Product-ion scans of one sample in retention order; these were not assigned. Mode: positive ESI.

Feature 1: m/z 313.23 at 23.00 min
177.0757   0.048
232.1656   0.052
257.0629   0.090
267.0241   0.173
269.2494   0.116
277.1261   0.160
285.1913   0.127
295.0858   1.000
296.0260   0.211
304.3805   0.098

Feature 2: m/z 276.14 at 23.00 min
216.0588   0.089
217.2363   0.123
219.1954   0.086
229.9540   0.211
231.1879   0.071
232.0733   0.156
232.9909   0.151
248.1520   0.085
258.0306   1.000
259.1288   0.135

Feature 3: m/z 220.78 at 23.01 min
174.0150   0.117
175.1081   0.251
176.0538   0.118
177.0997   0.152
178.0069   0.206
179.1647   0.146
193.0704   0.187
202.0613   0.796
203.1022   1.000
204.0727   0.289

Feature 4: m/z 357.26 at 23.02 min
283.1933   0.027
295.2440   0.036
311.1496   0.057
313.2469   0.030
321.0745   0.047
329.3494   0.031
330.3576   0.032
339.1324   0.323
340.1916   0.072
357.2642   1.000

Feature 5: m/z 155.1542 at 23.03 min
72.9301   1.000
80.9763   0.036
95.0305   0.063
108.9649   0.097
110.9433   0.033
112.9571   0.052
127.0123   0.092
137.0539   0.376
138.1061   0.078

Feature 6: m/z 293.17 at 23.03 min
148.9333   0.629
166.9467   0.235
219.1644   0.494
220.1184   0.388
237.0192   0.436
247.2318   0.198
249.2872   0.127
265.1243   0.269
274.1787   0.191
275.0475   1.000

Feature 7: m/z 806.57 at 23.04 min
511.5615   0.297
580.5084   0.345
689.2281   0.315
742.9855   0.440
752.3446   0.309
762.5369   0.306
770.5080   1.000
778.2286   0.475
788.2092   0.782
789.3902   0.385

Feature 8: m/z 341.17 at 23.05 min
229.0879   0.113
285.0981   1.000
323.1332   0.111

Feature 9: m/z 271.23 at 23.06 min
211.0548   0.166
212.0942   0.078
225.1496   0.110
226.0562   0.087
229.1709   0.072
230.0322   0.105
235.0253   0.144
243.1338   0.157
253.0976   1.000
254.2836   0.134

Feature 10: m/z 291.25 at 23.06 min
88.9824   0.097
132.9711   0.278
150.8938   1.000
229.1428   0.134
231.1707   0.118
245.1896   0.172
247.9777   0.092
249.1665   0.138
273.0782   0.563
274.1536   0.106

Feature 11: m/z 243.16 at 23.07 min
112.9222   0.453
168.9258   1.000
183.0364   0.106
187.1231   0.145
197.2030   0.116
201.0208   0.227
211.0426   0.402
215.0237   0.242
225.0839   0.894
225.8232   0.113

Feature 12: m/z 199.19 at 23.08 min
80.9334   0.235
83.9523   0.493
95.9549   0.223
97.0705   0.222
98.0266   0.353
122.0779   0.318
153.0990   0.276
171.0503   0.294
180.9874   1.000
182.0614   0.297

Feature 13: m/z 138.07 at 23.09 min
82.0544   0.077
83.0433   0.029
95.9647   1.000
110.1011   0.296
119.9331   0.381
120.8924   0.266

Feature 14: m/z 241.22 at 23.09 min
81.0290   0.233
95.0945   0.166
109.0673   0.553
123.1136   0.328
134.9985   0.229
149.0036   0.186
162.9819   0.149
199.0210   0.271
205.1542   0.407
223.0799   1.000

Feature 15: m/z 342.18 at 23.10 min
174.9707   0.037
229.0823   0.154
230.0025   0.073
285.1649   0.773
286.1288   1.000
287.2704   0.041
288.2520   0.131
298.1264   0.033
306.1346   0.038
324.1680   0.468

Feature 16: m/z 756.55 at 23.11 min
363.3631   0.185
428.2867   0.173
561.5012   0.188
600.1168   0.160
627.1426   0.194
675.3202   0.163
710.2983   0.248
712.2132   0.193
738.2200   1.000
739.1898   0.270

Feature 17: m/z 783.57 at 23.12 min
557.3007   0.097
624.0943   0.101
653.2892   0.160
691.1176   0.107
723.1810   0.104
725.0150   0.105
739.1865   0.168
747.6846   0.149
761.5918   0.135
765.0439   1.000

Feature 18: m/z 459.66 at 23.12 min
265.1254   0.091
369.3571   0.084
394.9133   0.066
413.3187   0.112
415.1974   0.100
416.1415   0.110
417.0791   0.096
427.2183   0.097
441.0985   1.000
442.0845   0.684

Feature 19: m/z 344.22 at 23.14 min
175.0539   0.157
176.1111   0.022
213.0143   0.054
288.2391   0.270
289.2563   0.084
290.3479   0.029
325.2117   0.296
326.1417   1.000
327.1475   0.036

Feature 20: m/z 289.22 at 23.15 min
185.1239   0.271
187.0747   0.384
213.2436   0.083
229.1394   0.203
243.2383   0.185
244.0274   0.092
245.1488   0.106
252.9785   0.153
271.1641   1.000
272.0490   0.199

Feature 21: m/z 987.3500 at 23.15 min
399.4167   0.030
571.3726   0.036
629.1992   0.065
639.0834   0.017
798.9409   0.062
815.0655   0.111
844.0886   0.177
925.2562   0.131
940.5111   0.160
987.3521   1.000

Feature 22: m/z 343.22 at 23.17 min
132.9814   0.028
175.0822   0.113
176.0707   0.088
211.0686   0.038
288.2329   0.137
289.2429   0.280
307.1344   0.024
324.2785   0.542
325.1574   1.000

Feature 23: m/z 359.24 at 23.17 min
297.0597   0.091
309.1722   0.091
311.2998   0.076
313.2670   0.138
323.1858   0.142
327.0615   0.076
331.2501   0.065
340.0745   0.072
341.0739   1.000
342.0400   0.165

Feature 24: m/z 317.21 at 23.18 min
203.1800   0.091
223.1148   0.111
243.0911   0.116
257.0663   0.067
271.1777   0.175
273.1784   0.072
275.0808   0.107
285.0651   0.122
299.0986   1.000
300.3121   0.101

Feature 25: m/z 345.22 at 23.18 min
133.0035   0.027
171.0237   0.024
175.0120   0.139
176.0716   0.059
213.1140   0.056
288.2442   0.213
289.2696   0.141
290.1980   0.030
326.1853   1.000
327.1487   0.549

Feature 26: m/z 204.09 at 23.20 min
125.8779   0.606
137.9254   0.086
143.9458   0.057
161.9449   0.056
163.0564   0.042
168.0284   0.445
176.0497   0.045
185.9047   1.000
187.1441   0.042
189.0532   0.116

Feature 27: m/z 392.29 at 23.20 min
148.8935   0.550
149.9881   0.248
166.9004   0.231
279.0817   0.149
280.2094   0.150
346.0785   0.218
347.0851   0.150
374.1870   1.000
374.8217   0.230
375.3408   0.199

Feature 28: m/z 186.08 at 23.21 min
124.0448   0.042
126.0351   0.266
127.0866   0.056
130.1186   0.034
137.8665   0.081
139.9970   0.093
141.8936   0.047
143.9483   0.298
144.9618   0.035
167.9906   1.000

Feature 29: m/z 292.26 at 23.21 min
166.1087   0.056
219.1319   1.000
234.8117   0.049
236.0535   0.057
247.0833   0.064
248.1558   0.055
256.2123   0.061
264.2731   0.087
274.1241   0.426
275.1401   0.142

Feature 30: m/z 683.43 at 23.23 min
289.3133   0.169
345.1552   0.180
493.2224   0.174
549.5172   0.275
555.1146   0.163
592.7035   0.171
622.1360   0.303
625.2640   0.483
646.9752   0.202
665.1702   1.000

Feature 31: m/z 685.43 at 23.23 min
249.7638   0.077
344.4036   0.088
596.8720   0.090
625.7963   0.111
629.0200   0.128
632.6133   0.103
640.3876   0.124
641.2802   0.153
667.1243   1.000
668.3429   0.232

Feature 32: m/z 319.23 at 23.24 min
195.2177   0.058
222.9799   0.089
257.1614   0.064
273.1660   0.130
274.1151   0.044
276.9920   0.049
283.2716   0.059
291.1526   0.052
301.1301   1.000
302.2070   0.082

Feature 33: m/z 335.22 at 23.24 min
235.1544   0.042
271.0421   0.069
273.0052   0.069
277.0797   0.040
289.0230   0.137
293.0910   0.078
303.1094   0.083
307.1821   0.070
317.0339   1.000
318.1932   0.168

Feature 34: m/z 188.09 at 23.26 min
125.9826   0.637
127.9186   0.164
142.1154   0.054
143.9163   0.060
145.0220   0.033
152.0588   0.039
156.0536   0.046
159.0379   0.094
169.9865   1.000
170.9640   0.036

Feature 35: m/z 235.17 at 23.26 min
179.0986   0.978
189.0767   0.249
191.1349   0.156
193.1131   0.171
193.8877   0.121
205.0045   0.108
207.1031   0.134
217.0553   1.000
217.9655   0.217
220.2110   0.091

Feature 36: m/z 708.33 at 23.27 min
372.2942   0.176
609.8566   0.123
623.3019   0.086
636.5076   0.139
646.7503   0.094
681.7728   0.089
686.2419   0.125
688.3563   0.151
690.0900   1.000
691.0869   0.360

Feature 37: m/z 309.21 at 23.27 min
221.0578   0.293
253.1377   0.301
263.1035   0.181
264.2502   0.117
265.0685   0.118
266.0508   0.150
273.1308   0.165
276.8044   0.211
291.0976   1.000
292.1773   0.300

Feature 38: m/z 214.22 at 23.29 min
102.0396   0.488
116.1299   0.304
129.9816   0.638
157.9261   0.295
168.1843   0.334
172.1613   0.369
172.8779   1.000
185.9347   0.142
196.0369   0.769
197.0701   0.194

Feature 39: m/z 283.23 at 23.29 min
201.2296   0.041
221.0954   0.034
223.1473   0.080
227.1734   0.062
237.0394   0.092
241.1942   0.094
247.1331   0.126
255.1637   0.115
265.1366   1.000
266.1153   0.073

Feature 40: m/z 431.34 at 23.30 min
303.1360   0.085
371.2294   0.067
385.3345   0.104
387.1784   0.089
389.1881   0.059
390.3745   0.059
395.2073   0.105
399.0393   0.048
413.1241   1.000
414.0389   0.121

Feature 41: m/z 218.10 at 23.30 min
125.9185   0.584
137.9118   0.133
167.9274   0.561
174.0455   0.151
176.0580   0.232
177.0647   0.358
185.9471   0.420
190.1869   0.291
200.0206   1.000
201.1325   0.154

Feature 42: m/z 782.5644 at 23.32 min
259.9169   0.465
416.0632   0.634
476.1450   0.702
660.2982   0.396
696.1736   1.000
701.7940   0.506
746.2763   0.543
763.6893   0.779
764.2541   0.896
773.1454   0.658

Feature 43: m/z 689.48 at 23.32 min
441.0350   0.183
623.2141   0.169
645.0978   0.181
652.9037   0.181
654.1414   0.146
658.0536   0.387
660.5419   0.171
670.5773   0.250
671.0811   1.000
671.9626   0.360

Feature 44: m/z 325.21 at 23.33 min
176.1502   0.052
268.1495   0.295
269.0919   1.000
279.1577   0.037
283.2190   0.051
289.0487   0.066
297.0666   0.054
307.0860   0.419
308.1136   0.061
316.8105   0.032

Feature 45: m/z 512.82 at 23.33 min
295.0920   0.061
321.1575   0.053
466.8190   0.126
468.3947   0.107
469.2772   0.054
470.0621   0.067
477.1653   0.054
483.4513   0.059
494.1540   0.253
494.8459   1.000

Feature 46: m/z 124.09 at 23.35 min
81.0243   0.093
81.9310   0.047
92.8669   0.042
95.9963   0.193
105.8523   0.172
106.9500   1.000

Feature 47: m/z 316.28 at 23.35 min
105.9031   1.000
242.1751   0.150
255.2647   0.646
257.1053   0.090
270.0182   0.169
272.1911   0.141
288.2546   0.332
296.1985   0.095
298.1231   0.957
299.1644   0.294

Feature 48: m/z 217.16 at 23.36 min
135.0417   0.174
159.1163   0.180
161.0837   0.205
172.0427   0.156
174.9233   0.358
175.9154   0.199
189.0489   1.000
199.1333   0.736
200.0843   0.288
201.9852   0.139

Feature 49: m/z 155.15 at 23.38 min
71.0395   0.025
72.9241   1.000
96.0151   0.070
109.0517   0.133
111.9610   0.053
112.8777   0.222
125.8645   0.029
127.0396   0.156
137.0233   0.428
137.9073   0.104

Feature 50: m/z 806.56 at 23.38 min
459.0774   0.611
505.2098   0.526
576.2280   0.387
705.3295   0.491
721.9319   0.388
724.1084   0.490
762.3654   0.393
769.7938   0.750
772.6006   0.440
788.2131   1.000

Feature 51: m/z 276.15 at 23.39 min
186.2314   0.138
205.0423   0.120
216.1532   0.147
230.1150   0.207
231.7340   0.128
234.2650   0.134
246.1086   0.153
248.0322   0.168
258.0778   1.000
259.2477   0.124

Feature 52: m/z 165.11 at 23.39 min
82.9430   0.267
109.0549   0.057
119.9607   0.035
122.0260   0.052
123.0701   0.196
123.9402   0.462
136.9663   0.108
144.1455   0.051
146.9633   0.233
148.1235   1.000

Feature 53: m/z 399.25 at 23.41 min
198.9774   0.302
299.1322   1.000
341.1267   0.040
353.1140   0.062
354.0027   0.040
355.3883   0.041
357.1980   0.040
363.2618   0.042
381.0763   0.279
382.0850   0.058

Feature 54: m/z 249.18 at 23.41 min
189.0795   0.053
193.0298   1.000
203.1269   0.044
205.1191   0.024
206.9064   0.021
213.0818   0.024
221.0286   0.023
231.0150   0.220
232.0875   0.046
234.2499   0.021

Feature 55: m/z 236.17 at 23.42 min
166.1422   0.032
176.0386   0.041
176.9293   0.046
178.1103   0.050
179.0522   0.308
180.0291   1.000
194.0690   0.081
208.1643   0.110
218.0836   0.451
219.1740   0.088

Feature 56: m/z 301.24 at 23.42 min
229.2222   0.096
231.1265   0.130
255.1730   0.252
256.1863   0.113
257.1100   0.101
259.2231   0.147
269.1075   0.095
273.1345   0.159
283.0475   1.000
284.0419   0.128

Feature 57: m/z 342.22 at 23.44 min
175.0777   0.130
286.1770   0.053
288.3079   0.228
297.1117   0.032
298.0100   0.030
305.9928   0.024
314.0603   0.029
324.1424   1.000
324.6764   0.034
325.2591   0.044

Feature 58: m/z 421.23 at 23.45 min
146.8476   0.127
202.9662   0.077
221.1049   0.078
321.0895   1.000
322.1915   0.026
375.0933   0.030
385.1417   0.033
393.0816   0.020
403.0374   0.178

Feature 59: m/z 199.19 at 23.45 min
80.9226   0.209
83.0232   0.148
94.0518   0.145
97.0616   0.131
98.0943   0.156
107.9574   0.188
122.1538   0.163
156.9659   0.291
171.0913   0.202
181.0674   1.000

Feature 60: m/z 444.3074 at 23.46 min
384.0787   0.030
398.0233   0.035
399.1233   1.000
400.3085   0.039
401.2061   0.028
408.3341   0.062
417.2696   0.032
425.2395   0.083
426.1256   0.216
427.2084   0.185

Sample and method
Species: Spheciospongia vesparium
Mass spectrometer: 7T LTQ FT Ultra, Thermo Fisher Scientific
Treatment: inhalant reef water
Material: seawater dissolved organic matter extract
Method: reverse phase LC, positive ESI, FT-ICR
Setting: near-shore hard bottom reef
Data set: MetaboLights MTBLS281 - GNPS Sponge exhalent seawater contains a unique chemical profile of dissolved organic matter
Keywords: Coral reef sea water
